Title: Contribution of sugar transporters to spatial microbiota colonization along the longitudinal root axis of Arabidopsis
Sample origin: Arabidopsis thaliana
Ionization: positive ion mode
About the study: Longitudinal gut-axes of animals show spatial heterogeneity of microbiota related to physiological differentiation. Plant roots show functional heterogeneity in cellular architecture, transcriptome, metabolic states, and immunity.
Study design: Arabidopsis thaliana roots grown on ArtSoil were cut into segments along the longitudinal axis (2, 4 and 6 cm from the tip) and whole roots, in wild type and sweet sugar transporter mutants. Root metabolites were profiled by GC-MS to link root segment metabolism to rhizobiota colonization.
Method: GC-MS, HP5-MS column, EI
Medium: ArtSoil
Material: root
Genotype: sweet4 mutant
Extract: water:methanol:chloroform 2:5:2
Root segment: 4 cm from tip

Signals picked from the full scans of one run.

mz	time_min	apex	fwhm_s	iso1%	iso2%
116.0	7.12	2.6e4	2	-	-
188.0	7.12	1.4e4	2	-	-
176.0	7.12	1.4e4	2	-	-
155.0	7.15	5.2e4	1	15	9
355.1	7.15	4.4e4	1	38	26
267.0	7.15	3.7e4	2	27	18
142.1	7.16	1.4e4	2	-	-
71.1	7.20	1.9e4	2	-	-
86.1	7.27	2.5e4	2	-	-
187.1	7.38	1.6e4	1	15	5
165.0	7.46	1.2e4	1	17	7
180.1	7.46	3.8e4	1	15	6
86.1	7.51	1.6e4	2	-	-
207.0	7.51	1.5e4	1	23	11
281.0	7.52	1.2e5	1	27	18
369.1	7.52	4.3e4	1	38	25
265.0	7.52	1.4e4	1	28	26
241.0	7.56	4.1e4	1	17	10
132.1	7.67	4.6e5	1	12	-
73.1	7.67	3.3e5	2	10	-
89.0	7.67	6.2e4	1	11	6
102.0	7.67	1.5e4	2	-	-
103.0	7.67	1.3e4	2	-	-
211.0	7.68	1.6e4	1	15	12
71.1	7.73	5.2e4	1	-	-
85.1	7.73	3.4e4	2	-	-
228.1	7.92	2.3e5	1	14	5
73.1	7.92	2.0e5	2	10	-
184.0	7.92	1.1e5	1	12	4
134.0	7.92	8.1e4	2	12	22
110.0	7.92	6.7e4	1	4	-
281.0	7.96	2.9e4	2	29	19
117.0	7.96	1.3e4	2	-	-
144.1	7.99	1.2e5	1	14	7
218.1	7.99	2.5e4	1	27	10
169.0	8.03	1.4e4	2	-	-
169.0	8.07	1.4e4	2	14	7
281.0	8.16	1.0e5	1	28	18
369.1	8.16	3.1e4	2	40	27
171.1	8.17	6.9e4	1	17	14
189.1	8.17	5.3e4	2	19	13
99.0	8.17	1.4e4	2	-	-
73.1	8.27	1.0e5	2	10	-
117.1	8.27	4.6e4	1	16	11
116.0	8.27	2.3e4	1	-	-
180.1	8.27	1.5e4	2	16	5
131.1	8.28	6.9e4	2	14	-
105.0	8.32	3.7e4	1	-	-
179.0	8.32	6.9e4	1	16	5
135.0	8.32	3.5e4	1	17	6
110.0	8.32	1.8e4	2	6	-
175.1	8.42	1.5e5	1	14	1
190.2	8.42	2.9e4	2	18	2
201.1	8.46	3.0e4	2	18	5
117.0	8.46	2.1e4	1	15	-
131.0	8.50	3.1e4	2	-	-
84.1	8.52	3.0e4	2	-	-
174.1	8.56	2.9e5	1	19	8
73.1	8.56	8.8e4	2	-	-
100.0	8.56	3.4e4	1	13	11
86.0	8.56	2.9e4	1	-	-
133.0	8.56	1.3e4	2	-	-
158.1	8.62	4.4e4	1	15	5
71.1	8.64	1.6e4	2	-	-
85.1	8.64	1.4e4	2	-	-
218.1	8.65	2.4e4	1	26	12
87.0	8.65	1.6e4	2	-	-
73.1	8.65	1.6e6	2	9	8
147.1	8.65	4.5e5	2	15	11
133.0	8.65	4.0e5	1	18	-
205.1	8.65	1.5e5	2	23	-
135.0	8.65	1.4e5	1	12	29
131.0	8.65	1.1e5	2	-	-
151.0	8.65	8.2e4	2	12	13
117.0	8.65	6.5e4	2	16	-
103.0	8.65	5.8e4	2	-	-
115.0	8.65	5.8e4	1	-	-
119.0	8.65	5.4e4	2	-	-
77.0	8.65	5.4e4	3	-	-
177.0	8.65	4.4e4	1	-	-
179.0	8.65	4.2e4	1	22	-
121.0	8.65	3.8e4	1	10	27
255.0	8.65	2.8e4	1	22	12
105.0	8.65	2.7e4	2	-	-
132.1	8.65	2.3e4	2	-	-
166.9	8.65	1.9e4	1	12	12
61.0	8.65	1.6e4	2	10	21
107.0	8.65	1.4e4	2	-	-
178.0	8.65	1.3e4	1	-	-
116.0	8.65	1.3e4	2	-	-
299.1	8.66	8.4e6	2	33	18
314.1	8.66	2.1e6	2	26	14
283.0	8.66	6.4e5	1	23	15
207.0	8.66	5.2e5	1	21	16
193.0	8.66	3.7e5	1	18	21
191.0	8.66	3.0e5	1	20	-
225.0	8.66	2.5e5	2	18	-
211.0	8.66	2.5e5	1	15	9
189.0	8.66	8.7e4	1	24	-
227.0	8.66	8.2e4	1	14	7
269.0	8.66	7.8e4	1	23	13
221.1	8.66	7.5e4	1	23	19
180.9	8.66	5.1e4	1	14	22
253.0	8.66	3.4e4	2	22	-
165.0	8.66	3.4e4	1	18	-
267.0	8.66	3.2e4	2	28	-
163.0	8.66	2.0e4	1	21	-
197.0	8.66	1.4e4	2	16	-
146.1	8.71	1.3e4	2	-	-
173.0	8.73	1.3e4	2	16	-
183.0	8.79	1.6e4	2	-	-
180.0	8.83	1.3e4	1	17	5
158.1	8.86	3.1e4	1	16	6
142.1	8.91	1.4e4	1	-	-
174.1	9.02	5.4e4	1	19	8
247.1	9.03	1.5e4	1	-	-
341.0	9.09	5.1e4	1	36	25
429.1	9.09	2.5e4	2	46	29
227.1	9.27	1.5e4	1	14	6
184.0	9.32	1.4e4	2	-	-
221.1	9.45	1.4e4	2	24	15
215.1	9.51	4.4e4	1	19	6
132.0	9.51	1.3e4	2	-	-
73.1	9.51	7.0e4	2	-	-
84.1	9.51	2.7e4	1	-	-
95.1	9.51	1.9e4	1	-	-
110.1	9.51	1.8e4	1	-	-
145.1	9.51	4.6e5	1	10	-
115.1	9.51	4.6e5	1	9	7
97.1	9.51	4.4e5	1	9	3
127.1	9.51	2.5e5	1	-	-
129.1	9.51	1.8e5	1	12	17
69.1	9.51	1.4e5	1	-	-
111.1	9.51	1.0e5	1	10	27
109.1	9.51	9.1e4	1	-	-
128.1	9.51	9.0e4	1	-	-
72.1	9.51	6.3e4	1	-	-
71.1	9.51	5.8e4	1	-	-
83.1	9.51	4.3e4	1	-	-
87.1	9.51	3.8e4	1	8	20
85.1	9.51	3.0e4	1	-	-
201.2	9.51	2.9e4	1	13	3
114.1	9.51	2.8e4	1	-	-
96.1	9.51	1.9e4	1	-	-
70.1	9.51	1.8e4	1	-	-
82.1	9.51	1.5e4	1	-	-
193.0	9.60	3.6e4	2	19	6
149.1	9.60	3.3e4	2	14	7
119.0	9.60	2.4e4	1	11	4
73.1	9.60	1.1e5	2	10	-
100.1	9.60	2.8e4	1	-	-
188.1	9.60	2.3e4	1	-	-
204.1	9.60	2.3e5	1	20	9
218.1	9.60	1.4e5	1	19	9
278.1	9.60	1.5e4	1	31	15
156.1	9.64	4.2e4	2	15	5
141.1	9.72	1.3e4	2	15	-
201.1	9.83	3.0e4	2	16	7
145.1	9.83	1.3e4	2	-	-
73.1	9.90	1.0e5	2	9	-
218.1	9.90	1.0e5	1	-	-
219.1	9.90	9.4e4	1	26	11
117.1	9.90	5.7e4	2	12	8
291.1	9.90	3.9e4	1	-	-
101.1	9.90	2.6e4	2	-	-
292.1	9.90	2.4e4	1	-	-
129.1	9.90	1.3e4	2	-	-
100.0	9.90	1.2e4	2	-	-
128.1	9.90	1.7e4	2	-	-
71.1	9.91	1.4e4	2	-	-
221.1	9.99	5.9e4	1	23	13
355.1	9.99	1.3e4	1	34	26
267.0	9.99	1.2e4	1	28	19
281.0	9.99	2.1e4	1	30	29
201.1	10.03	3.4e4	2	19	7
145.1	10.03	1.4e4	2	-	-
72.0	10.03	1.4e4	2	-	-
220.1	10.07	1.3e4	2	-	-
73.0	10.21	4.9e4	2	12	-
160.0	10.21	3.6e4	1	13	5
130.0	10.21	1.8e4	2	-	-
117.0	10.21	1.3e4	2	-	-
218.1	10.39	3.4e4	1	21	10
243.1	10.46	2.0e4	2	22	12
155.1	10.77	3.0e4	2	16	6
281.0	10.89	1.8e4	2	32	20
73.1	10.92	1.6e5	2	9	-
233.1	10.92	6.4e4	2	21	10
245.1	10.92	3.3e4	2	23	13
189.1	10.92	2.7e4	2	-	-
190.1	10.92	2.3e4	2	-	-
133.0	10.92	2.2e4	2	-	-
149.0	10.92	2.2e4	2	10	7
191.1	10.92	1.7e4	2	-	-
175.1	10.92	1.6e4	2	19	22
335.1	10.92	1.3e4	2	30	15
101.0	10.92	1.3e4	2	-	-
174.1	11.02	1.7e4	2	20	-
116.1	11.02	2.0e4	2	-	-
73.1	11.03	5.6e4	2	10	-
117.0	11.03	3.3e4	2	15	8
159.1	11.11	1.7e5	2	17	5
73.1	11.11	1.2e5	2	10	-
83.1	11.11	1.1e5	2	8	3
155.1	11.11	9.5e4	2	12	5
97.1	11.11	9.1e4	2	10	7
75.0	11.11	7.7e4	2	8	-
216.1	11.11	6.2e4	2	23	6
245.1	11.11	5.4e4	2	24	7
143.0	11.11	5.4e4	2	15	25
215.1	11.11	5.3e4	2	-	-
69.0	11.11	4.5e4	2	-	-
117.0	11.11	3.7e4	2	12	9
139.1	11.11	3.5e4	2	11	26
111.1	11.11	2.4e4	2	13	-
125.1	11.11	2.4e4	2	-	-
213.1	11.11	2.4e4	2	25	-
231.1	11.11	2.3e4	2	19	8
127.1	11.11	2.2e4	2	16	-
129.0	11.11	1.8e4	2	-	-
109.1	11.11	1.4e4	2	-	-
229.2	11.11	1.4e4	2	21	-
217.1	11.23	1.7e4	2	-	-
232.1	11.24	4.2e5	2	20	9
218.1	11.24	7.7e4	2	21	10
100.1	11.24	6.4e4	2	15	6
202.1	11.24	3.3e4	2	21	25
188.1	11.24	3.3e4	2	-	-
117.0	11.24	2.0e4	2	14	17
306.1	11.24	1.3e4	2	27	13
216.1	11.24	1.2e4	2	-	-
73.1	11.25	2.2e5	3	10	-
133.0	11.25	1.5e4	3	-	-
156.1	11.27	4.2e5	2	13	5
258.1	11.27	4.5e4	2	22	10
230.1	11.27	3.4e4	2	24	-
84.0	11.28	2.5e4	2	13	-
174.1	11.33	2.5e5	2	18	9
304.2	11.33	7.3e4	2	29	15
73.1	11.33	7.3e4	2	-	-
86.0	11.33	1.8e4	2	-	-
246.1	11.33	1.3e4	2	25	10
173.1	11.39	6.6e4	2	19	7
97.1	11.39	5.2e4	2	9	18
155.1	11.39	4.9e4	2	19	-
117.0	11.39	3.5e4	2	12	11
159.1	11.39	2.5e4	2	13	6
229.2	11.39	2.4e4	2	21	-
245.1	11.39	2.1e4	2	25	6
231.1	11.39	2.1e4	2	18	8
83.1	11.39	2.1e4	2	-	-
157.1	11.39	2.0e4	2	14	-
213.1	11.39	1.8e4	2	21	-
111.1	11.39	1.6e4	2	13	29
115.1	11.39	1.4e4	2	-	-
143.0	11.39	1.2e4	2	-	-
314.1	11.40	2.1e4	2	28	17
66.0	11.42	1.4e4	214	-	-
263.2	11.46	6.1e4	2	23	6
239.1	11.51	2.1e4	2	20	10
221.1	11.62	3.8e4	2	24	13
207.0	11.62	1.5e4	2	22	14
383.2	11.79	2.4e4	2	31	12
363.1	11.79	2.0e4	2	24	8
130.1	11.79	1.4e4	5	-	-
148.1	11.80	2.4e5	2	16	-
174.1	11.80	1.0e5	2	14	5
133.1	11.80	2.1e4	2	-	-
117.0	11.93	1.6e4	2	-	-
306.1	11.93	1.5e4	2	-	-
205.1	11.94	1.4e4	2	21	-
342.1	12.04	3.9e4	2	30	16
239.0	12.04	2.7e4	2	24	10
129.1	12.17	1.3e4	2	-	-
246.1	12.18	2.0e5	2	21	10
73.1	12.18	8.5e4	2	11	-
128.1	12.18	4.3e4	2	-	-
156.1	12.18	3.4e4	2	18	16
230.1	12.18	2.2e4	2	20	15
348.1	12.18	1.5e4	2	35	15
84.0	12.18	1.4e4	2	-	-
138.1	12.27	1.5e4	2	12	-
96.1	12.28	3.7e4	2	-	-
61.0	12.28	2.7e4	2	-	-
110.1	12.28	1.4e4	2	14	-
185.1	12.28	1.3e4	2	18	7
174.1	12.35	1.8e4	2	21	12
257.2	12.38	1.3e4	2	24	9
117.0	12.38	1.3e4	2	-	-
73.1	12.67	7.4e4	3	13	-
116.1	12.67	3.5e4	2	-	-
231.1	12.67	3.1e4	2	22	12
141.1	12.67	2.1e4	2	19	14
132.1	12.67	1.9e4	2	-	-
188.1	12.67	1.6e4	2	-	-
117.1	12.67	1.6e4	2	-	-
217.1	12.82	1.8e4	2	21	10
103.1	12.82	1.7e4	2	14	-
173.1	12.86	2.9e4	2	14	8
156.1	12.86	1.9e4	2	-	-
155.1	12.86	1.6e4	2	-	-
268.1	12.90	1.5e4	2	24	15
277.2	12.91	2.5e4	2	23	9
97.1	12.96	1.7e4	2	-	-
160.1	12.96	1.6e4	2	-	-
100.1	13.02	3.9e4	2	-	-
73.1	13.03	8.3e4	2	-	-
191.1	13.03	1.5e4	2	20	11
129.0	13.03	1.4e4	2	-	-
204.1	13.03	7.1e4	1	18	9
217.1	13.03	6.5e4	1	22	10
333.2	13.03	1.7e4	1	34	17
221.1	13.07	1.7e4	2	26	15
73.1	13.25	1.9e5	2	10	-
189.1	13.25	4.4e4	2	-	-
117.0	13.25	3.5e4	2	-	-
203.1	13.25	3.0e4	2	-	-
227.1	13.25	2.5e4	2	-	-
156.1	13.25	1.9e4	2	-	-
317.2	13.25	1.6e4	2	35	-
157.0	13.25	1.2e4	2	21	19
217.1	13.26	2.2e5	2	26	11
205.1	13.26	1.1e5	2	21	12
319.2	13.26	9.7e4	2	30	16
103.0	13.26	9.0e4	2	10	6
307.2	13.26	6.4e4	2	31	16
129.0	13.26	5.7e4	2	-	-
204.1	13.26	4.1e4	2	-	-
133.0	13.26	2.4e4	2	-	-
191.1	13.26	2.0e4	2	19	10
277.1	13.26	2.0e4	2	26	18
130.0	13.26	1.7e4	3	-	-
332.2	13.26	1.6e4	2	-	-
243.1	13.26	1.6e4	2	-	-
101.0	13.26	1.8e4	2	-	-
155.0	13.26	5.8e4	2	-	-
128.0	13.26	3.4e4	2	-	-
186.1	13.27	5.4e4	2	15	-
171.0	13.27	1.9e4	2	19	-
146.1	13.27	1.8e4	2	-	-
127.0	13.27	1.7e4	196	-	-
117.0	13.42	2.2e4	2	16	-
217.1	13.51	3.3e4	2	-	-
333.1	13.51	1.9e4	2	-	-
292.1	13.51	1.7e4	2	-	-
205.1	13.52	2.8e4	2	20	-
103.0	13.52	1.8e4	3	12	-
299.1	13.53	2.5e4	2	25	-
357.1	13.53	2.2e4	2	28	20
156.1	13.56	4.3e5	2	15	5
155.1	13.56	2.1e5	2	-	-
245.1	13.56	1.2e5	2	24	9
203.1	13.56	5.2e4	2	-	-
131.0	13.56	4.0e4	2	-	-
128.1	13.56	3.7e4	2	-	-
229.1	13.56	2.4e4	2	-	-
145.1	13.56	2.2e4	2	-	-
100.0	13.56	1.9e4	2	-	-
139.1	13.56	1.8e4	2	-	-
114.1	13.56	1.8e4	2	-	-
130.0	13.56	1.4e4	2	-	-
204.1	13.56	1.4e4	2	-	-
116.0	13.56	1.4e4	2	-	-
301.2	13.56	1.3e4	2	-	-
115.0	13.56	1.3e4	2	-	-
73.1	13.56	2.4e5	2	12	-
347.2	13.56	2.9e4	2	37	15
126.0	13.56	2.3e4	2	-	-
227.1	13.56	1.9e4	2	-	-
129.0	13.56	1.5e4	2	-	-
230.1	13.56	1.4e4	2	-	-
133.0	13.56	2.2e4	3	-	-
257.1	13.57	1.4e4	2	-	-
218.1	13.57	6.5e4	2	-	-
232.1	13.57	2.8e4	2	25	11
217.1	13.57	2.4e5	2	-	-
219.1	13.57	2.5e4	2	21	-
450.2	13.57	2.0e4	1	41	23
305.1	13.57	1.5e4	2	28	-
191.1	13.57	1.5e4	2	23	18
292.1	13.62	1.4e4	2	28	15
295.1	13.68	1.5e4	2	24	12
217.1	13.74	1.4e4	2	-	-
292.1	13.74	2.2e4	2	29	17
334.2	13.84	1.4e4	2	36	19
204.1	13.86	1.3e4	2	-	-
204.1	13.97	1.7e4	2	24	11
73.1	14.01	7.3e4	3	-	-
273.1	14.01	9.3e4	2	22	10
347.1	14.01	2.3e4	2	29	20
375.1	14.01	2.0e4	2	32	19
363.1	14.01	2.0e4	2	29	16
211.0	14.01	1.3e4	2	16	18
258.2	14.08	4.5e4	2	21	6
117.0	14.08	2.3e4	2	-	-
285.2	14.08	2.1e4	2	22	7
209.1	14.10	1.3e4	2	19	-
118.0	14.11	1.6e4	2	-	-
73.1	14.28	1.7e5	2	11	-
173.0	14.28	1.1e5	2	15	6
